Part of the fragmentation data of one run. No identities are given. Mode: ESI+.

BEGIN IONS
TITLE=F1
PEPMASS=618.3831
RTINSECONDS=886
618.3856 100
616.6883 15
616.4337 15
616.3561 19
615.6896 14
615.0311 14
583.3644 13
557.9651 39
540.0458 18
539.9640 65
505.3136 14
477.9527 14
473.2868 15
455.9472 30
415.9373 20
413.9471 16
393.9436 23
351.9252 14
345.2083 17
310.9870 16
199.0869 14
120.1169 15
END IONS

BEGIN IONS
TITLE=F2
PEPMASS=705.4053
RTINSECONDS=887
705.4023 100
703.7088 12
703.0342 16
702.7209 10
702.3771 18
702.0416 9
701.7388 10
683.6797 9
682.7054 8
676.6712 7
668.8934 9
663.6479 7
603.8784 8
594.3234 7
567.3201 7
490.2477 7
475.2224 7
422.7404 6
279.1703 7
254.1136 6
221.1048 11
177.0934 7
END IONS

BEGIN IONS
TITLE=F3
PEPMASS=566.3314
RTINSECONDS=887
566.3319 100
564.5749 9
563.8006 9
520.4361 10
519.2532 10
496.7606 10
471.4759 10
343.1754 10
324.2381 10
310.1638 12
298.2731 14
294.1724 13
268.2313 9
257.2187 11
257.1772 13
240.2032 30
235.1502 10
224.1447 11
217.9244 10
165.0775 11
158.9470 12
133.0677 9
END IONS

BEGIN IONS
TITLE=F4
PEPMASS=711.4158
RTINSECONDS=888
711.4150 100
709.4092 11
709.0821 10
707.7009 10
688.3757 10
688.0269 15
687.0272 11
665.0773 10
620.6542 9
611.3354 9
575.0177 10
551.3304 11
415.2219 10
373.1823 14
361.1729 10
257.2133 15
246.1075 10
233.1424 10
230.1931 9
141.1444 10
117.0793 11
103.0628 15
END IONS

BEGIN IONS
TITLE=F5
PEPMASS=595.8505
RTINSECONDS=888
595.8519 100
594.0762 10
594.0229 10
593.3567 10
593.2917 11
593.2578 10
584.2967 13
559.3306 10
524.2930 14
452.7321 10
395.2610 10
327.1811 11
301.1587 10
294.9013 11
255.0206 10
243.1944 11
229.1839 12
216.9923 10
177.1027 11
158.9476 14
118.9562 11
102.0524 11
END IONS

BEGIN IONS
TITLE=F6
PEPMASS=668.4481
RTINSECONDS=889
668.4507 100
666.4290 11
666.0972 8
659.7867 8
645.4467 7
643.4159 8
624.3959 7
615.7191 7
603.7185 7
603.3914 8
401.2626 7
400.7531 8
389.2022 8
376.2030 8
373.2095 14
320.2061 8
301.2211 9
258.1696 8
257.2329 9
210.1063 9
166.0837 7
103.0731 7
END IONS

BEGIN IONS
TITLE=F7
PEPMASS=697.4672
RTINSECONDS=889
697.4701 100
694.4601 15
694.1195 10
678.1249 11
662.4291 17
660.6652 12
644.4169 12
626.9217 11
624.9921 11
621.3979 13
561.3389 10
493.3557 13
459.2778 12
458.2966 11
438.2648 11
406.2712 11
380.7313 11
344.3151 11
329.2143 10
257.1773 11
177.1016 15
141.1566 12
END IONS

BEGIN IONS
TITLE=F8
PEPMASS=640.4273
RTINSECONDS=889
640.4271 100
638.7485 25
638.4193 26
638.2001 9
638.0817 19
631.8736 10
620.3834 9
619.7285 20
615.7092 10
593.0214 10
564.3995 9
563.3564 12
505.0447 10
445.2628 15
333.1174 9
331.1994 9
287.7043 10
189.0990 10
179.1338 10
177.1066 11
144.0767 9
117.0870 9
END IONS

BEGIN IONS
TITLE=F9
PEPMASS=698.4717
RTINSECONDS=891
698.4714 100
696.9647 6
696.7896 29
696.6413 8
696.4805 7
679.4405 6
678.0958 7
660.0984 5
658.7610 6
653.4089 5
595.4150 6
586.3600 7
482.8201 5
459.2710 6
433.3096 6
389.2315 9
294.7214 6
287.1989 6
273.2664 6
243.9557 7
201.0905 6
115.0791 6
END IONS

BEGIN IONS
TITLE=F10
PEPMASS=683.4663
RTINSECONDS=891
683.4648 100
681.8084 11
681.7709 9
681.7171 9
662.7655 9
659.0927 8
658.1082 9
657.7767 8
639.7525 7
639.1446 9
638.8632 8
496.3134 10
389.2419 8
343.2233 8
286.2047 14
226.9481 9
215.1951 7
213.1558 7
199.1996 11
197.1189 7
177.1040 9
141.1576 8
END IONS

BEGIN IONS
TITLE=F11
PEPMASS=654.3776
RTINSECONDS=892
654.3748 100
652.8467 8
652.6981 17
652.0192 10
632.3503 6
630.0082 6
628.6669 10
624.3652 8
590.3032 6
579.4730 7
570.6930 6
423.2185 6
400.1960 6
373.1825 7
272.1633 6
257.2273 6
235.1440 6
199.1793 7
199.0724 10
174.0527 6
133.0654 8
117.0771 6
END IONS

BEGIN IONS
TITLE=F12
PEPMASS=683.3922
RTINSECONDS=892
683.3894 100
664.0061 6
663.6750 7
663.3485 11
658.7025 7
629.9983 6
606.8221 6
591.6513 6
503.2628 6
496.2510 6
490.7537 6
478.1890 7
401.2106 6
344.1849 6
343.2157 6
308.1924 8
301.8123 8
246.1167 6
177.0894 9
175.1111 9
117.0743 7
99.1081 6
END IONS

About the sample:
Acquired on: maXis
Method: aqueous extract, maXis
Run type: blank
Dataset: Human dataset
